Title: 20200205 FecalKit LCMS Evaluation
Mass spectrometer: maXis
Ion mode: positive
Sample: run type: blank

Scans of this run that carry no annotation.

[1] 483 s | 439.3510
strong (>30%): 439.3522
medium (5-30%): 80.9186 109.0722 113.0330 123.0204 123.0921 133.0784 156.9344 161.0786 184.8707 191.1181 196.8533 225.1055 258.2121 365.2388 373.9667 421.3626 437.1682

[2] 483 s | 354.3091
strong (>30%): 113.0495 331.2963
medium (5-30%): 74.9938 76.9789 99.0328 101.0129 111.0362 115.0307 131.0648 133.0839 147.0613 181.1808 223.1149 236.0141 245.0160 313.2803 314.2834 332.2944

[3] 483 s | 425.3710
strong (>30%): 95.0560 109.0747 205.1800 425.3721
medium (5-30%): 133.0783 149.1133 177.1473 184.8692 188.1396 203.1573 204.1655 217.1758 243.1881 257.2122 329.2713 407.3601 408.3690 423.1892

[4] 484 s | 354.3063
strong (>30%): 313.2787 331.2917 354.3110
medium (5-30%): 76.9727 80.9170 85.0152 90.9479 99.0343 113.0499 117.0448 129.0453 131.0634 147.0588 148.0700 170.0831 314.2848 332.2948 333.3031

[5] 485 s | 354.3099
strong (>30%): 331.2930 354.3072
medium (5-30%): 85.0165 97.0181 99.0357 101.0130 103.0314 113.0480 117.0479 129.0459 131.0628 147.0587 149.0806 295.2719 313.2774 332.2951 349.3040 352.3492

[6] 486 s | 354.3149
strong (>30%): 331.2908
medium (5-30%): 74.9946 83.0010 88.0470 99.0327 102.0158 111.0364 127.0676 130.0513 147.0618 157.0586 235.1211 267.2341 295.2716 313.2822 332.2953 349.2994 354.3130

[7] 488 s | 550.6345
strong (>30%): 550.6268
medium (5-30%): 80.9181 184.8703 197.0210 203.1165 231.8516 253.1006 283.0427 298.3210 309.1126 310.2854 406.3229 417.3507 494.2380 509.3291 529.9232 548.3357 548.3911

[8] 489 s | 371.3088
strong (>30%): 129.0314 147.0421
medium (5-30%): 101.0337 111.0140 125.0749 128.8513 130.0350 137.1063 191.0111 241.1666 242.1632 265.0043 267.9785 279.1098 285.0002 311.1711 355.0612 369.1374

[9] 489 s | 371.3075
strong (>30%): 129.0311
medium (5-30%): 81.9814 101.0315 111.0155 147.0422 185.0277 259.1723 271.1190 309.2023 314.8500 317.1625 369.1873 369.2408
weak (<5%): 175.0893 193.0699 219.0077 227.1651 248.9763

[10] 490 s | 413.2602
strong (>30%): 413.2613
medium (5-30%): 213.9727 411.1513
weak (<5%): 97.0745 113.0339 119.0585 122.0769 130.0336 132.9612 184.8705 188.9973 215.1104 243.1939 248.2818 285.1028 301.1255 395.3025 411.2906

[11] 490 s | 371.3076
strong (>30%): 129.0305 183.0447
medium (5-30%): 90.9466 91.0238 101.0303 111.0156 121.9248 133.0832 147.0382 148.0462 161.1139 181.0985 215.1320 258.8147 287.0207 352.2454 369.1443 369.1767

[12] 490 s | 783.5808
strong (>30%): 393.2939 413.2599
medium (5-30%): 82.9155 163.0517 178.9807 232.9644 345.7471 394.2903 475.2324 531.2397 589.6733 600.4359 604.1661 606.5493 625.5779 675.5064 704.6363 738.8806

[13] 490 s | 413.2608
strong (>30%): 413.2593
medium (5-30%): 80.9166 82.9115 95.0571 109.0721 119.0620 205.1083 301.1263
weak (<5%): 97.0683 101.0341 123.0154 137.1057 159.9896 165.1132 213.1510 239.0707 295.0999 411.2430

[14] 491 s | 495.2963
strong (>30%): 495.2970
medium (5-30%): 96.8902
weak (<5%): 121.0733 129.0671 137.0694 145.0024 149.0714 179.0829 209.7905 253.0812 264.8453 268.1021 344.7766 354.8874 457.1318 459.8057 478.4410 493.2678

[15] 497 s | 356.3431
strong (>30%): 356.3404
medium (5-30%): 83.0579 101.0299 110.0784 111.0940 113.0770 114.0648 115.0486 121.0771 133.9638 177.0681 251.8758 288.1487 299.0466 299.2004 313.3141 336.0926 338.3374

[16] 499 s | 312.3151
strong (>30%): 312.3142
medium (5-30%): 310.2953
weak (<5%): 82.9115 107.0599 111.0501 111.0884 116.0784 149.0042 162.8574 168.8707 182.0573 189.0208 197.0250 201.8374 234.1741 235.0974 237.0943 277.2675

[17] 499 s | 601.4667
strong (>30%): 155.0837 157.0623 164.9636 169.0596 178.9835 179.9761 183.0450 194.9767 196.9716 196.9893 199.9930 210.9703 313.2617 368.2072 419.2098 553.7626
medium (5-30%): 165.9646 281.0964

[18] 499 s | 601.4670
strong (>30%): 601.4742
medium (5-30%): 75.0143 164.9624 179.9784 191.1068 194.9818 196.9942 214.9602 233.0284 281.0947 291.1014 319.1635 329.1356 357.0923 426.0005 562.9987 599.3503 599.4786

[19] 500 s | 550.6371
strong (>30%): 97.0368 131.0641 135.0930 146.0832 190.8887 242.8293 248.2213 261.0959 294.2042 298.3389 354.9258 393.1973 407.1952 437.3540 536.5041 547.3139 547.4810 548.4155

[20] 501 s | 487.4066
strong (>30%): 487.4111
medium (5-30%): 80.9165 123.0182 181.0631 184.8717 202.1634 205.0720 209.0690 221.1062 244.8210 255.9887 259.1434 268.7640 271.1144 292.1511 300.7697 376.2162 485.2734

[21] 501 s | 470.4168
strong (>30%): 270.2274
medium (5-30%): 80.9176 82.9139 106.0535 138.8895 179.1623 193.0988 211.0713 213.0714 227.1868 270.0422 271.2359 288.2417 297.1122 323.1808 343.0883 416.2732 470.4228

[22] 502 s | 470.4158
strong (>30%): 270.2276
medium (5-30%): 226.1997 271.2324
weak (<5%): 288.2339 468.2882

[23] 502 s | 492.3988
strong (>30%): 270.2294 492.4001
medium (5-30%): 137.0342 191.0074 198.0667 208.0903 210.1648 249.0965 271.2369 272.2344 291.1094 306.2411 349.1579 379.1648 409.0539 435.3166 457.2529 478.1829

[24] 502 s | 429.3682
strong (>30%): 429.3707
medium (5-30%): 85.0396 97.0352 117.0392 163.1254 173.0793 175.0912 177.1055 178.9449 179.0619 255.1099 256.8092 284.8008 300.1562 395.3542 412.0672 427.1882 427.2922

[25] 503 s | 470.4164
strong (>30%): 270.2307
medium (5-30%): 88.0464 227.1845 271.2341 288.2418 470.4129

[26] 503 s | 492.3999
strong (>30%): 270.2306 492.3987
medium (5-30%): 271.2342
weak (<5%): 200.9378 235.1254 272.2373

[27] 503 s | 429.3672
strong (>30%): 429.3661
medium (5-30%): 97.0744 142.9159 145.0771 147.0983 190.8840 229.1412 253.1824 272.9604 393.3459
weak (<5%): 109.0742 160.0639 201.1447 218.9627 239.1619 327.8280 349.1896 427.2511

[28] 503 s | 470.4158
strong (>30%): 270.2295
medium (5-30%): 227.1848 271.2331 288.2418 470.4149

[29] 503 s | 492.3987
strong (>30%): 270.2293 492.3996
medium (5-30%): 271.2320
weak (<5%): 226.1995

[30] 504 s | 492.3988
strong (>30%): 270.2292 492.3991
medium (5-30%): 271.2325
weak (<5%): 226.1989

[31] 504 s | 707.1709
strong (>30%): 707.1731
medium (5-30%): 265.0075
weak (<5%): 149.0263 183.0397 208.1171 210.0178 223.0544 283.0316 299.0641 346.7744 351.1624 356.0619 359.0215 495.1593 597.4820 617.2997 704.4633 705.4953

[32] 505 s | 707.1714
strong (>30%): 707.1716
weak (<5%): 207.0152 223.0453 224.0444 225.0435 283.0226 286.9862 355.0657 356.0634 357.0485 357.0757 358.0528 372.0925 373.0878 374.0934 445.1111 447.1135 705.4088

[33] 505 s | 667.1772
strong (>30%): 284.9980 341.0138 355.0590 359.0148 429.0811 430.0885
medium (5-30%): 147.0431 149.0206 167.0397 225.0293 281.0376 295.0906 299.0436 300.0496 347.3443 360.0214 361.0172 431.0817

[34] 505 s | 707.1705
strong (>30%): 707.1707
weak (<5%): 80.9164 207.0138 224.0469 266.9909 281.0390 285.9937 355.0632 357.0658 358.0491 359.0222 371.0952 373.0908 399.1531 429.0806 446.1121 447.1055 704.5580

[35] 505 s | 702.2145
strong (>30%): 223.0443 266.9824 281.0384 355.0633 371.0960
medium (5-30%): 225.0275 282.0407 284.9954 299.0473 341.0175 361.0175 372.0961 373.0989 429.0830 430.0830 445.1157 446.1129 447.1100

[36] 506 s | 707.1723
strong (>30%): 707.1704
weak (<5%): 209.1092 224.0513 243.8343 281.0389 284.8072 297.0757 298.0665 343.0035 357.0584 361.0160 373.0913 430.0715 431.0977 447.1143 501.4030 692.4654 705.3497

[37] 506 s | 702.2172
strong (>30%): 147.0418 223.0468 267.9846 281.0351 284.9937 299.0493 355.0563 356.0612 371.0962 372.0988 429.0888 445.1169 446.1070
medium (5-30%): 225.0290 226.0227 250.9497 359.0150 360.0148

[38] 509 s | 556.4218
strong (>30%): 184.8678 556.4218
medium (5-30%): 100.0456 113.0301 162.8857 225.1339 274.1504 283.2503 301.8008 323.1774 342.7660 351.3069 356.3126 409.2145 415.9822 513.3068 553.4597 554.4230

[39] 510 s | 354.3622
strong (>30%): 354.3652
medium (5-30%): 80.9182 132.9655 148.0228 154.0697 184.8711 207.0813 209.0602 265.0908 267.1137 284.2921 296.2092 316.1818 319.2090 330.0368 337.1497 352.1619 352.2046

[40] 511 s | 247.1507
strong (>30%): 124.0617
medium (5-30%): 125.0643 247.1509
weak (<5%): 148.0638

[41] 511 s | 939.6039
strong (>30%): 939.5991
medium (5-30%): 149.0773 189.0302 213.1020 267.0778 279.1075 293.1534 298.1128 329.9388 448.7086 511.4100 547.3891 606.5341 625.2667 662.4218 767.5309 883.7914 937.5818

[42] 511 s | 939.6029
strong (>30%): 939.6004
medium (5-30%): 141.0297 184.8628 209.0697 217.0596 238.9935 244.8332 284.8076 346.9785 358.1528 393.2102 412.1546 471.2522 627.2192 675.5345 922.2458 937.6185 937.6721

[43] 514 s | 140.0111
strong (>30%): 140.0082
medium (5-30%): 116.9432
weak (<5%): 80.9173 82.9171 126.9390

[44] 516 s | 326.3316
strong (>30%): 326.3304
medium (5-30%): 89.0315 137.0341 181.0656 265.1205 267.1070 291.1817
weak (<5%): 80.9159 90.9488 109.0727 120.0658 120.9606 121.0767 171.0909 225.1523 235.0781 261.8845 285.3132

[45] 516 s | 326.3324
strong (>30%): 326.3319
medium (5-30%): 90.9468 133.0594 137.0382 197.0605 243.8712 251.1130 265.0894 267.1505
weak (<5%): 106.9256 125.1118 139.0478 155.0815 209.0647 212.0755 251.0747 254.2444 269.1183

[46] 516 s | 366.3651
strong (>30%): 284.2839 366.3609
medium (5-30%): 79.9901 80.9136 116.0808 123.0136 124.0615 132.9589 182.0727 182.8793 199.0038 252.8580 277.1680 285.2875 293.1255 308.2163 309.1534 364.2080

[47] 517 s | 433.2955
strong (>30%): 107.0218 107.9420 110.0739 121.0765 125.0345 142.0768 167.9427 178.9826 181.0651 194.9791 198.9726 208.0886 215.1223 229.1027 279.0201 375.2915 377.2683 430.2891

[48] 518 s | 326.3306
strong (>30%): 326.3315
medium (5-30%): 265.1040
weak (<5%): 90.9443 109.0724 123.0904 124.9945 133.0608 137.0731 179.1684 185.1113 195.0767 197.0555 209.0911 233.8928 252.2817 282.3015 324.2287 324.3091

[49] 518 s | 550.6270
strong (>30%): 550.6251
medium (5-30%): 298.3355
weak (<5%): 96.8914 149.0227 169.0289 181.0662 184.8737 192.9896 198.1096 232.9722 235.1058 280.2534 299.3470 323.1447 362.2040 400.8646 432.3792 548.2905

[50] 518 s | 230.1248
strong (>30%): 148.0646 184.8740 230.1243
medium (5-30%): 83.0557 107.0573 109.0363 121.0768 149.0619 165.0733 172.0663 211.1107 212.1566

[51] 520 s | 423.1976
strong (>30%): 80.9149 123.0196 177.0680 224.2775 421.2176 423.1966
medium (5-30%): 83.0177 87.9479 90.9465 121.0309 158.9458 175.0196 222.1083 224.0741 251.0686 309.1554 395.8711 420.3146

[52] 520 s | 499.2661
strong (>30%): 123.0149 284.8026 497.2247 499.2722
medium (5-30%): 113.0308 118.0591 121.0736 124.0644 162.8871 205.0305 216.9966 226.9386 237.1456 253.0987 302.0422 310.1201 420.8852 497.2724

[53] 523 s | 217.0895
strong (>30%): 217.0879
medium (5-30%): 80.9152
weak (<5%): 148.0178 161.0954 176.9294 180.0986 192.9493 198.1281

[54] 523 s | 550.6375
strong (>30%): 298.3303 311.1129 547.3929
medium (5-30%): 136.9470 164.0605 173.0692 184.8666 197.0610 205.1385 213.0920 312.0001 318.7803 378.1848 401.2978 409.2128 481.2404 547.4637 548.3630

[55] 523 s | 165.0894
strong (>30%): 124.0608 165.0912
medium (5-30%): 80.9162 107.0191 124.0854 124.9384 125.0624 148.0639 149.0364 152.9407
weak (<5%): 121.0738

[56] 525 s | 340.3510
strong (>30%): 338.3320
medium (5-30%): 97.0713 125.1069 163.1275 303.2951 304.2955 321.3050 322.3094
weak (<5%): 80.9148 83.0543 95.0567 97.0369 109.0751 111.0904 149.1108 184.1531

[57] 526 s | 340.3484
strong (>30%): 338.3331 340.3488
medium (5-30%): 81.0398 83.0542 95.0569 97.0354 97.0712 98.0771 123.0949 125.0728 139.0859 303.2911 321.3086 322.3121
weak (<5%): 121.0774 149.1097 170.1304 212.1779

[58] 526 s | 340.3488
strong (>30%): 338.3324 340.3488
medium (5-30%): 97.0724 109.0730 114.0627 303.2944 321.3067 322.3116
weak (<5%): 79.0220 83.0550 95.0586 111.0883 121.0777 123.0919 135.0957 153.1045 170.1334 226.2042

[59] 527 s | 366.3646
strong (>30%): 366.3669
medium (5-30%): 80.9133 82.9143 85.0333 97.0713 123.0921 135.0906 137.1023 138.0364 140.9388 153.0790 166.0348 167.0835 184.1587 248.2361 277.1310 307.1797 349.3386

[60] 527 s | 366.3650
strong (>30%): 366.3656
medium (5-30%): 80.9181 83.0564 95.0646 97.0731 114.0646 137.0358 137.1094 139.1241 170.1347 181.0950 196.8451 301.1225 309.1183 331.3226 349.3384 350.3380
weak (<5%): 125.0733

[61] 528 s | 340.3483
strong (>30%): 338.3323 340.3490
medium (5-30%): 303.2943 321.3043 322.3068
weak (<5%): 81.0401 83.0538 88.0452 95.0577 97.0362 97.0717 114.0641 123.0899 125.1078 135.0943 156.1190 177.1444 323.3177

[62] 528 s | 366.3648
strong (>30%): 366.3647
medium (5-30%): 95.0548 97.0721 331.3283 349.3369 350.3420
weak (<5%): 80.9170 83.0537 100.0456 109.0750 111.0888 121.0738 125.0693 135.0957 142.0983 149.1098 156.1201 332.3306

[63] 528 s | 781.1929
strong (>30%): 781.1881
medium (5-30%): 139.0462 163.9625 181.0595 209.0602 213.9198 220.0854 293.2191 296.1900 315.1734 335.1206 419.3028 447.2556 507.2961 516.9650 613.0530 699.5941 779.3688

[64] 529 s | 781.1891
strong (>30%): 781.1890
medium (5-30%): 123.0182 281.0353 299.0497 355.0587 360.0170 371.0853 443.1762 445.1107 551.2493 584.5544
weak (<5%): 197.9955 278.1678 279.1256 321.0852 326.1440 357.0587 477.2164

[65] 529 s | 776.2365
strong (>30%): 137.0349 207.0162 225.0276 228.9900 267.1074 268.1457 281.0446 285.9955 299.0418 318.1350 342.0111 355.0610 359.0267 371.0931 372.0912 450.9798 597.4850 773.5955

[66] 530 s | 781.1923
strong (>30%): 781.1904
weak (<5%): 144.0549 223.0488 299.0475 301.0511 351.1649 352.8900 355.0602 356.0591 357.0612 359.0158 360.0287 372.0945 431.0870 435.2136 552.5169 569.3347 779.3941

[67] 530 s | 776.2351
strong (>30%): 147.0419 266.9840 355.0621 359.0245 371.0911 372.0910
medium (5-30%): 221.0687 223.0435 224.0481 267.9835 269.1343 281.0384 284.9985 299.0479 300.0560 342.0087 373.0841 445.1139

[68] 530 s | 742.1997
strong (>30%): 147.0429 281.0395 282.0426 299.0515 341.0069 355.0685 359.0182 429.0841
medium (5-30%): 207.0138 221.0679 265.0027 284.9956 326.9565 328.9564 415.0362 430.0816 503.0972 505.0966

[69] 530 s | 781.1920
strong (>30%): 781.1918
weak (<5%): 149.0214 209.0110 223.0499 266.9852 268.9815 299.0510 300.0470 301.0479 356.0576 357.0589 358.0583 371.0927 372.0903 373.0907 431.0874 447.1332 779.2428

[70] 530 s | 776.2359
strong (>30%): 223.0474 281.0360 299.0505 355.0621 371.0909 429.0818 445.1076
medium (5-30%): 149.0231 207.0177 266.9852 267.9880 297.0710 341.0088 356.0578 357.0625 372.0959 373.0937 503.1098

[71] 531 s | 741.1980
strong (>30%): 149.0211 221.0663 281.0387 299.0495 356.0622
medium (5-30%): 147.0428 167.0342 239.0756 282.0422 300.0566 324.9755 341.0099 359.0226 415.0333 429.0821 503.0992 504.1058 505.1108

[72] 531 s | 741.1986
strong (>30%): 281.0390 299.0502 503.1044
medium (5-30%): 147.0448 239.0782 282.0378 283.0337 300.0502 341.0133 355.0632 356.0607 359.0172 415.0300 429.0797 430.0838 431.0793 504.1083 505.1032

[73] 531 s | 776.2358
strong (>30%): 207.0168 223.0462 266.9826 281.0402 284.9983 355.0613 359.0166 371.0937 446.1175 447.1158
medium (5-30%): 267.9832 297.0692 299.0537 301.0535 341.0082 356.0568 357.0581 445.1115

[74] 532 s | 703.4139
strong (>30%): 703.4114
medium (5-30%): 121.0761 125.0692 229.0921 291.1562 301.0133 371.0900 477.2394 671.3779 672.3871 678.5207 682.1055 685.4164 689.3949 689.9263 701.3763 701.4148 701.5695
